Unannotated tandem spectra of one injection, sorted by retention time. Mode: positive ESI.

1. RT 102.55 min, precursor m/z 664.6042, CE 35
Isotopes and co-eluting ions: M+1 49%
{"mass": [334.378, 337.392, 339.761, 351.100, 359.387, 452.483, 453.435, 461.515, 462.764, 477.481, 496.567, 499.035, 508.601, 509.663, 536.460, 539.167, 552.379, 561.844, 567.700, 581.562, 588.460, 590.729, 593.548, 604.475, 606.644, 608.383, 615.633, 618.192, 619.641, 645.940, 646.885, 647.727], "h": [9.1, 2.4, 3.5, 6.4, 3.9, 2.4, 3.7, 2.4, 7.8, 4.4, 3.9, 2.8, 4.3, 2.6, 2.7, 3.0, 43.6, 7.0, 3.0, 2.5, 4.0, 4.1, 3.8, 4.4, 3.2, 67.5, 5.7, 3.0, 2.4, 12.5, 100.0, 8.7]}

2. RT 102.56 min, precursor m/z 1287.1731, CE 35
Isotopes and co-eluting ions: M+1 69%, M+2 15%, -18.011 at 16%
{"mass": [383.013, 495.278, 507.500, 701.632, 709.207, 754.026, 775.562, 777.535, 796.144, 873.749, 913.970, 964.974, 1025.510, 1085.729, 1171.953, 1211.156, 1215.875, 1230.013, 1241.216, 1242.158, 1252.044, 1269.876], "h": [30.8, 71.8, 10.6, 49.5, 21.6, 58.9, 34.6, 37.5, 20.6, 39.0, 15.6, 40.4, 85.8, 23.1, 16.6, 37.4, 23.9, 10.6, 21.6, 28.1, 95.9, 100.0]}

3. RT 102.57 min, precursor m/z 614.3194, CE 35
{"mass": [283.329, 307.137, 315.278, 345.162, 353.292, 365.273, 367.287, 393.178, 431.955, 434.408, 473.397, 487.382, 497.573, 515.471, 525.277, 532.583, 550.505, 551.381, 552.854, 553.648, 555.464, 556.542, 567.669, 568.601, 569.513, 570.564, 571.627, 577.157, 581.558, 583.340, 584.736, 585.581, 595.525, 596.560, 597.518, 598.464], "h": [10.5, 10.6, 7.9, 6.0, 6.5, 5.8, 5.6, 6.5, 8.0, 6.9, 6.9, 7.7, 6.0, 12.1, 19.4, 7.2, 8.0, 6.9, 8.4, 6.9, 25.1, 11.2, 33.8, 6.2, 8.4, 6.2, 5.4, 8.8, 8.3, 6.3, 6.3, 6.1, 100.0, 55.4, 8.4, 8.7]}

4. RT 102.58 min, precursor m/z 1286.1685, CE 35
{"mass": [535.999, 644.316, 648.597, 863.801, 954.953, 971.844, 974.843, 978.837, 998.956, 1076.288, 1108.866, 1114.976, 1129.101, 1134.292, 1147.901, 1156.999, 1180.427, 1187.381, 1198.909, 1224.430, 1250.354, 1268.517], "h": [11.9, 11.9, 45.6, 18.0, 34.2, 42.0, 21.1, 11.1, 35.2, 33.2, 43.5, 14.0, 68.5, 37.3, 33.3, 46.5, 38.5, 7.8, 32.5, 100.0, 55.8, 53.1]}

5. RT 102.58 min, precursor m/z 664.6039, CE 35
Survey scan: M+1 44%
{"mass": [249.174, 301.977, 335.415, 350.252, 353.243, 367.070, 395.748, 414.271, 422.268, 424.169, 464.298, 475.403, 487.227, 496.164, 497.963, 507.300, 510.705, 516.986, 517.826, 526.552, 534.617, 535.293, 544.550, 552.222, 552.893, 604.459, 605.893, 608.225, 608.859, 628.873, 629.951, 636.955, 645.736, 646.904, 648.026, 655.644], "h": [2.2, 4.9, 2.2, 6.7, 12.5, 2.6, 5.0, 3.6, 2.8, 3.2, 5.1, 2.6, 3.7, 4.6, 6.4, 7.2, 5.5, 2.2, 13.8, 3.4, 5.3, 2.3, 2.2, 26.4, 4.0, 2.7, 5.0, 100.0, 6.8, 2.3, 6.7, 3.5, 3.3, 86.9, 7.9, 16.8]}

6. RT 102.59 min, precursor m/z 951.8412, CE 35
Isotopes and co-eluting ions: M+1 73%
{"mass": [404.991, 431.147, 433.318, 449.360, 466.570, 489.491, 495.385, 500.811, 544.452, 563.644, 620.731, 621.703, 689.802, 695.566, 696.973, 701.534, 727.518, 747.828, 748.489, 766.434, 789.994, 821.707, 824.061, 835.463, 860.777, 863.006, 872.190, 877.448, 893.861, 894.785, 906.015, 919.694, 933.113, 933.824, 934.755, 935.994], "h": [4.2, 16.6, 3.6, 6.4, 5.2, 4.1, 3.8, 3.7, 4.0, 5.1, 15.2, 5.3, 8.1, 9.5, 4.8, 13.0, 3.7, 4.2, 4.6, 3.9, 6.8, 5.0, 3.7, 4.2, 3.9, 4.8, 5.4, 11.2, 3.9, 4.3, 8.4, 6.8, 14.6, 34.0, 5.5, 100.0]}

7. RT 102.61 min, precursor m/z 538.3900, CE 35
{"mass": [155.957, 189.230, 208.217, 263.297, 273.185, 280.293, 306.380, 314.787, 334.350, 352.143, 365.220, 376.239, 377.404, 381.325, 408.014, 420.212, 421.355, 423.961, 437.672, 445.395, 460.426, 463.318, 467.684, 475.549, 479.491, 490.551, 493.547, 501.216, 502.354, 508.840, 519.475, 520.576, 521.525, 523.401, 532.255, 535.954], "h": [4.5, 3.9, 7.7, 4.7, 4.7, 6.5, 5.6, 4.7, 9.8, 8.8, 5.0, 8.7, 4.2, 5.0, 4.2, 4.8, 5.8, 6.6, 4.8, 5.6, 4.4, 6.6, 6.5, 5.7, 11.2, 6.7, 5.5, 12.5, 8.5, 7.9, 56.4, 100.0, 9.9, 5.1, 4.1, 8.2]}

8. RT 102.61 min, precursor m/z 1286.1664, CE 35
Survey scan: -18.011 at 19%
{"mass": [491.069, 585.853, 641.716, 774.682, 927.713, 963.052, 967.708, 998.648, 1004.368, 1009.909, 1015.750, 1029.932, 1041.632, 1069.489, 1077.084, 1083.211, 1106.012, 1113.901, 1213.699, 1220.381, 1230.133, 1253.730, 1269.128], "h": [52.8, 50.0, 37.9, 33.8, 15.5, 22.0, 47.5, 55.8, 47.6, 41.3, 29.5, 22.0, 50.6, 23.1, 73.7, 100.0, 24.2, 20.4, 31.6, 95.4, 13.5, 20.0, 31.7]}

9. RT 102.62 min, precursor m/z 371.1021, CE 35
{"mass": [118.041, 161.211, 189.142, 209.071, 217.217, 228.213, 245.260, 246.971, 258.323, 259.313, 262.027, 265.094, 275.221, 281.264, 283.071, 285.112, 287.173, 289.315, 295.870, 298.071, 301.278, 302.260, 312.281, 314.238, 327.354, 328.161, 329.205, 335.221, 341.308, 342.091, 343.385, 352.294, 353.355, 354.363, 355.188, 356.286], "h": [2.8, 3.4, 5.2, 5.7, 3.5, 3.7, 4.0, 5.5, 4.6, 12.2, 3.8, 3.9, 3.6, 3.7, 10.4, 3.8, 8.6, 2.9, 4.5, 2.8, 9.2, 5.1, 6.1, 12.3, 5.6, 7.3, 6.2, 3.0, 3.6, 3.9, 11.5, 42.9, 44.5, 16.8, 100.0, 14.0]}

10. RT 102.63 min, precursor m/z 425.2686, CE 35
{"mass": [171.074, 183.154, 193.228, 215.235, 237.208, 239.257, 249.158, 251.180, 253.119, 257.285, 267.212, 269.264, 282.283, 283.341, 295.362, 297.259, 299.271, 321.240, 349.360, 351.250, 361.333, 365.232, 366.364, 367.386, 379.201, 380.246, 381.416, 389.446, 391.295, 392.351, 393.409, 396.232, 397.327, 406.486, 407.371, 408.278], "h": [4.4, 5.9, 4.4, 5.6, 8.1, 4.5, 4.4, 5.7, 5.3, 4.6, 6.8, 5.6, 6.5, 6.0, 6.0, 66.5, 5.1, 4.6, 5.0, 7.2, 8.3, 16.3, 4.6, 9.5, 17.5, 5.9, 4.7, 11.6, 16.3, 12.7, 7.3, 7.0, 13.0, 42.3, 100.0, 14.1]}

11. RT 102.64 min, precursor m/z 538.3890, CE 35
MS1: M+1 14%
{"mass": [180.223, 281.327, 282.340, 299.372, 309.233, 327.362, 345.398, 367.234, 369.067, 422.762, 449.425, 462.754, 466.734, 477.659, 481.548, 492.218, 494.450, 495.110, 510.713, 511.669, 519.707, 520.624, 521.526, 522.369], "h": [2.5, 100.0, 41.7, 25.3, 3.2, 2.2, 2.3, 2.0, 2.0, 2.1, 3.0, 3.2, 3.4, 3.3, 4.1, 2.7, 6.3, 3.3, 3.1, 2.8, 9.4, 24.1, 4.8, 4.0]}

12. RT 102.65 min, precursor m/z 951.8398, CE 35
{"mass": [322.214, 431.045, 447.038, 448.276, 449.267, 479.467, 509.598, 621.783, 641.527, 651.560, 653.528, 657.633, 683.327, 684.235, 697.382, 698.518, 699.563, 701.600, 702.799, 711.255, 725.491, 757.582, 769.585, 771.491, 807.776, 827.790, 916.783, 917.546, 934.854, 936.363, 936.996, 938.024], "h": [2.3, 8.1, 2.8, 4.3, 2.1, 2.3, 2.1, 2.6, 2.6, 3.7, 3.8, 2.6, 2.6, 3.5, 4.3, 4.9, 2.4, 2.6, 10.9, 3.5, 2.1, 2.9, 2.7, 3.4, 5.1, 2.8, 3.6, 2.2, 9.5, 31.0, 100.0, 16.9]}

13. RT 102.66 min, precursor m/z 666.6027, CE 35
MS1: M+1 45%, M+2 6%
{"mass": [208.904, 249.254, 310.167, 364.423, 365.377, 368.219, 388.770, 413.141, 419.213, 428.438, 438.013, 441.815, 443.156, 474.768, 499.936, 511.324, 512.853, 552.606, 556.818, 597.204, 606.522, 608.502, 614.375, 619.742, 621.667, 622.558, 623.584, 625.394, 626.602, 636.414, 643.325, 644.448, 649.652, 650.718, 651.565, 652.307], "h": [4.8, 7.5, 9.1, 6.1, 6.7, 8.4, 7.2, 5.4, 7.3, 4.4, 11.3, 6.0, 7.3, 6.1, 5.4, 6.1, 8.2, 5.9, 5.4, 6.6, 12.2, 11.7, 10.5, 5.4, 4.6, 8.4, 17.2, 9.9, 7.1, 4.7, 9.9, 4.9, 100.0, 62.3, 18.0, 5.9]}

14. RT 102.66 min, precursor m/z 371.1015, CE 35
{"mass": [117.903, 118.988, 167.158, 177.172, 186.982, 230.173, 231.208, 236.815, 240.182, 259.182, 263.185, 267.174, 271.036, 272.197, 273.167, 283.088, 285.216, 286.250, 287.166, 296.369, 297.286, 308.171, 310.379, 311.283, 314.235, 325.046, 326.269, 327.261, 328.182, 329.362, 342.301, 343.310, 352.267, 353.387, 355.313, 356.411], "h": [6.5, 6.2, 11.8, 7.4, 9.4, 7.3, 5.7, 9.1, 9.0, 7.1, 5.5, 7.0, 9.2, 11.1, 15.9, 6.7, 11.4, 9.2, 18.6, 11.5, 8.8, 6.7, 8.9, 11.2, 16.5, 13.2, 10.8, 6.6, 13.4, 14.6, 14.3, 17.7, 87.8, 52.3, 100.0, 14.4]}

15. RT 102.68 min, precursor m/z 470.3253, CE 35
{"mass": [202.962, 223.002, 227.043, 241.177, 255.080, 269.200, 279.198, 297.234, 393.368, 407.386, 409.347, 420.979, 424.272, 425.420, 434.799, 438.335, 439.322, 451.421, 452.420], "h": [3.8, 2.6, 3.7, 2.3, 2.4, 16.2, 5.3, 100.0, 3.2, 33.3, 2.9, 3.7, 5.4, 3.1, 3.1, 5.2, 3.9, 10.8, 15.0]}

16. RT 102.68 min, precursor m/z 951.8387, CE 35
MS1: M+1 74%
{"mass": [397.185, 431.346, 432.074, 457.340, 489.366, 591.484, 622.686, 653.360, 665.341, 684.572, 698.388, 699.080, 701.448, 702.544, 713.837, 725.870, 741.596, 755.340, 776.817, 779.767, 785.820, 809.568, 817.535, 841.834, 851.725, 891.709, 892.783, 893.775, 894.857, 912.612, 922.114, 923.608, 934.776, 935.934, 936.904, 937.880], "h": [2.2, 11.2, 5.2, 2.6, 4.6, 2.4, 7.3, 3.2, 2.3, 5.2, 6.0, 2.2, 3.6, 8.9, 2.9, 2.2, 4.1, 4.0, 2.3, 2.5, 3.3, 2.2, 2.9, 2.8, 2.4, 4.0, 2.5, 4.7, 7.3, 2.5, 3.2, 2.9, 15.8, 23.3, 100.0, 22.5]}

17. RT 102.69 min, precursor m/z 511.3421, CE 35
{"mass": [180.225, 181.122, 283.177, 323.257, 351.377, 357.390, 373.385, 453.354, 465.297, 475.011, 492.602, 493.555], "h": [5.8, 2.6, 3.4, 2.2, 2.3, 2.3, 2.1, 2.5, 4.1, 4.1, 100.0, 42.4]}

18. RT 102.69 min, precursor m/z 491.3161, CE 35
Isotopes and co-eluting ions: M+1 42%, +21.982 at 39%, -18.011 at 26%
{"mass": [196.963, 223.216, 239.193, 267.221, 297.234, 309.249, 319.127, 323.130, 333.368, 337.055, 338.017, 341.288, 353.391, 359.268, 363.216, 376.162, 377.197, 388.842, 391.184, 392.347, 393.424, 401.230, 407.209, 413.474, 419.473, 431.472, 433.478, 445.227, 447.289, 449.339, 455.292, 459.350, 462.681, 463.547, 472.537, 473.471], "h": [7.7, 8.4, 16.5, 8.3, 6.5, 7.4, 11.9, 6.9, 10.5, 8.7, 8.5, 7.6, 41.2, 7.3, 9.6, 6.8, 10.7, 8.2, 7.7, 9.5, 11.8, 9.6, 8.4, 6.7, 10.7, 31.9, 48.7, 19.4, 15.9, 11.6, 9.6, 10.6, 9.6, 15.1, 51.2, 100.0]}

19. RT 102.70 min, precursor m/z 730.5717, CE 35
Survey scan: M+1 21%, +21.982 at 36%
{"mass": [272.311, 273.106, 355.978, 400.708, 419.422, 429.219, 434.651, 471.695, 476.269, 477.822, 490.467, 506.585, 518.237, 520.470, 523.289, 561.326, 573.096, 578.432, 594.818, 626.755, 631.306, 632.512, 645.981, 655.992, 660.470, 669.814, 670.505, 671.554, 673.120, 683.674, 684.787, 703.464, 711.719, 712.904, 713.723, 716.713], "h": [9.7, 11.1, 10.7, 20.8, 14.7, 14.5, 14.6, 10.4, 16.8, 14.5, 14.9, 11.8, 36.5, 24.6, 16.6, 19.0, 19.7, 10.7, 13.0, 23.1, 13.0, 13.2, 15.2, 12.0, 13.1, 27.4, 10.2, 20.4, 13.7, 11.3, 22.1, 18.0, 34.5, 100.0, 15.5, 11.4]}

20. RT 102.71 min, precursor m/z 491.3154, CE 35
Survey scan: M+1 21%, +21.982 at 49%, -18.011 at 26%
{"mass": [161.049, 239.182, 243.175, 250.134, 251.240, 255.006, 265.221, 277.243, 287.126, 309.764, 335.188, 341.335, 353.317, 361.324, 387.406, 391.218, 402.878, 405.383, 407.186, 417.401, 419.320, 420.486, 421.345, 431.495, 432.529, 433.298, 445.535, 447.233, 449.304, 458.903, 463.392, 472.407, 473.431, 475.255, 476.434, 485.220], "h": [7.3, 4.9, 4.4, 4.6, 5.5, 13.7, 7.1, 5.6, 11.1, 6.7, 4.6, 4.9, 26.9, 6.7, 7.7, 7.4, 17.5, 8.6, 7.9, 13.6, 8.2, 5.1, 6.6, 25.1, 23.3, 32.6, 12.3, 21.7, 13.5, 10.7, 6.4, 29.8, 100.0, 6.6, 6.1, 5.6]}

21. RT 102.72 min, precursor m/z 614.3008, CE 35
{"mass": [255.215, 283.247, 318.926, 333.229, 335.282, 363.347, 371.294, 409.396, 423.412, 431.074, 441.359, 461.299, 485.453, 491.340, 493.157, 512.853, 514.906, 523.430, 527.549, 539.629, 551.032, 553.449, 555.157, 563.712, 564.572, 567.594, 569.187, 569.831, 571.156, 578.837, 581.329, 582.437, 585.554, 595.531, 596.643, 597.642], "h": [10.0, 13.0, 9.5, 9.0, 5.5, 9.2, 9.7, 8.9, 5.5, 5.6, 9.7, 9.4, 8.0, 7.0, 11.4, 9.4, 7.8, 6.0, 8.8, 12.4, 6.5, 18.8, 19.2, 6.3, 6.3, 33.4, 11.3, 12.4, 10.0, 8.3, 11.3, 13.6, 12.3, 100.0, 30.3, 19.4]}

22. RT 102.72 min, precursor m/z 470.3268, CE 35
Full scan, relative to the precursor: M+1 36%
{"mass": [203.056, 205.055, 227.156, 255.235, 269.284, 279.124, 297.135, 407.313, 424.343, 438.435, 439.283, 451.336, 452.400], "h": [3.2, 2.9, 4.3, 2.9, 15.9, 4.5, 100.0, 29.6, 4.6, 4.5, 2.1, 4.8, 5.9]}

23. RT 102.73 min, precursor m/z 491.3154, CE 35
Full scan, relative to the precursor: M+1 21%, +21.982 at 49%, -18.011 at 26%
{"mass": [153.161, 181.139, 238.814, 249.208, 257.265, 268.090, 307.283, 309.383, 310.163, 319.341, 329.179, 347.887, 353.405, 363.226, 379.234, 389.323, 391.193, 403.272, 407.361, 431.441, 432.436, 433.359, 434.385, 435.355, 436.415, 437.297, 445.495, 447.442, 448.303, 455.291, 461.521, 463.561, 465.226, 473.510, 474.482, 475.509], "h": [7.6, 7.1, 7.0, 7.6, 7.3, 8.0, 5.3, 10.7, 5.1, 7.3, 6.8, 6.0, 7.4, 5.3, 6.4, 5.7, 15.3, 7.7, 5.9, 10.9, 6.6, 39.3, 9.5, 9.3, 9.4, 5.2, 11.0, 9.7, 9.8, 18.4, 7.1, 15.6, 6.0, 100.0, 77.4, 8.4]}

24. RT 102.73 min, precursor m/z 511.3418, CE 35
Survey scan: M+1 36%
{"mass": [240.156, 258.064, 283.345, 385.314, 451.443, 453.282, 465.401, 467.214, 475.386, 481.175, 482.731, 492.565, 493.564, 494.476, 495.581], "h": [2.9, 2.9, 2.2, 2.1, 2.3, 2.5, 5.5, 2.3, 3.7, 2.4, 2.7, 100.0, 48.1, 3.2, 2.5]}

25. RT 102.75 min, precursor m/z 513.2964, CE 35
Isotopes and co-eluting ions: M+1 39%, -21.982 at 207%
{"mass": [379.351, 494.462, 495.417], "h": [100.0, 19.4, 5.0]}

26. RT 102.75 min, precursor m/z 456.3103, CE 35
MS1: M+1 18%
{"mass": [134.975, 189.140, 203.003, 205.073, 219.185, 229.275, 251.141, 255.288, 284.327, 287.117, 291.238, 292.893, 297.183, 301.080, 331.352, 357.279, 367.281, 372.255, 383.380, 384.384, 387.478, 393.245, 395.316, 399.380, 406.495, 407.385, 409.333, 410.344, 411.190, 413.202, 419.385, 423.345, 424.413, 425.485, 428.125, 437.421], "h": [10.3, 6.0, 9.5, 7.5, 8.3, 17.2, 9.9, 6.4, 6.4, 7.4, 6.3, 6.8, 69.9, 8.3, 6.3, 18.8, 8.0, 8.6, 6.5, 7.5, 7.5, 16.4, 11.5, 16.8, 18.1, 100.0, 14.5, 8.8, 7.3, 6.6, 6.7, 42.5, 82.3, 25.7, 11.4, 87.4]}

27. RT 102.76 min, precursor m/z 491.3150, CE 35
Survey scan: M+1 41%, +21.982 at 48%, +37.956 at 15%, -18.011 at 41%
{"mass": [159.050, 177.108, 191.205, 221.271, 241.058, 264.729, 296.243, 345.282, 351.332, 354.412, 360.103, 375.203, 389.389, 391.190, 392.428, 393.191, 394.391, 403.665, 409.471, 410.452, 417.320, 427.248, 429.681, 430.848, 432.339, 433.336, 434.502, 445.716, 447.548, 450.264, 455.346, 460.516, 473.392, 474.474, 475.186, 477.490], "h": [4.2, 3.6, 4.7, 5.8, 4.4, 4.5, 4.1, 5.0, 8.7, 8.8, 4.8, 4.4, 6.3, 8.5, 5.0, 10.3, 4.4, 5.8, 5.4, 4.4, 7.0, 4.1, 10.6, 6.2, 5.1, 35.2, 19.2, 9.8, 11.8, 5.6, 23.5, 3.6, 100.0, 44.2, 6.0, 5.1]}

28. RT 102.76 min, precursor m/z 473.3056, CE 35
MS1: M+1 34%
{"mass": [149.008, 201.083, 217.190, 239.175, 243.005, 253.179, 267.184, 269.159, 271.172, 283.145, 297.244, 298.160, 299.231, 307.281, 309.318, 311.229, 323.314, 335.252, 357.283, 373.378, 374.740, 375.391, 379.315, 389.359, 391.271, 399.359, 409.349, 413.331, 415.347, 417.260, 423.279, 431.229, 441.360, 445.373, 454.655, 455.427], "h": [32.2, 7.0, 7.3, 4.8, 7.4, 6.3, 18.4, 6.7, 4.6, 4.9, 4.7, 10.8, 10.5, 8.4, 11.1, 8.6, 6.2, 5.4, 6.1, 15.7, 6.3, 37.5, 6.1, 15.5, 11.2, 8.0, 8.1, 100.0, 5.0, 12.3, 5.3, 5.4, 8.8, 7.7, 28.5, 63.5]}

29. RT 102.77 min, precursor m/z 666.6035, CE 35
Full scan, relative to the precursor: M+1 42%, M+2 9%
{"mass": [232.174, 287.267, 330.990, 340.847, 367.294, 372.170, 413.464, 448.424, 452.452, 497.572, 500.542, 503.586, 510.424, 514.848, 517.543, 523.547, 540.332, 544.411, 555.428, 581.417, 590.672, 606.856, 611.466, 613.539, 623.665, 625.761, 626.733, 632.259, 639.774, 640.725, 644.074, 647.639, 649.775, 650.646, 651.594, 652.226], "h": [5.4, 7.5, 4.7, 12.2, 6.4, 7.4, 6.2, 9.3, 8.2, 11.3, 8.6, 6.0, 5.7, 19.1, 5.3, 8.9, 5.4, 9.6, 4.9, 8.7, 4.7, 6.0, 5.5, 7.1, 17.6, 17.0, 18.7, 6.1, 9.4, 5.3, 7.8, 13.7, 100.0, 31.2, 18.7, 4.6]}

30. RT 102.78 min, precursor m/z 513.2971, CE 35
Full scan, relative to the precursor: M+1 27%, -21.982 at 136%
{"mass": [379.212, 494.437, 495.480], "h": [100.0, 6.6, 3.8]}

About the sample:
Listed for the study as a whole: Petroselinum crispum, blank sample
Mass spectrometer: LTQ-FT (Thermo Fisher Scientific)
Sample: tissue: root; cultivar: Paramount; organism: Petroselinum crispum
Project: LC-MS analysis of parsley
Repository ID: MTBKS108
